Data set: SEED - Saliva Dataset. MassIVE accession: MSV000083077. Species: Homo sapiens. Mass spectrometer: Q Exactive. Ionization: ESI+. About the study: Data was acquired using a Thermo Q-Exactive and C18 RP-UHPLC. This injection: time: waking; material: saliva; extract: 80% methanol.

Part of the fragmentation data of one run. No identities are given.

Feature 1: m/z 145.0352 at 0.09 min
[56.9653, 43]
[84.9598, 999]
[97.0075, 48]
[102.9703, 282]
[120.9809, 162]
[121.9663, 62]
[122.0192, 745]

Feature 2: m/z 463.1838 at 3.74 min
[81.9550, 32]
[89.0600, 128]
[133.0865, 48]
[325.3248, 41]
[463.1832, 999]

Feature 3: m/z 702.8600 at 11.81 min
[90.9767, 486]
[158.9642, 531]
[226.9515, 999]
[362.9268, 164]

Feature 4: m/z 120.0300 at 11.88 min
[72.9373, 237]
[78.9306, 156]
[85.0070, 314]
[88.0043, 937]
[89.0020, 257]
[97.0096, 720]
[98.0070, 280]
[113.9637, 999]
[115.9642, 293]
[117.9595, 408]

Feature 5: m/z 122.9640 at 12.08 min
[56.9652, 319]
[70.0128, 181]
[79.0180, 999]
[88.0231, 328]
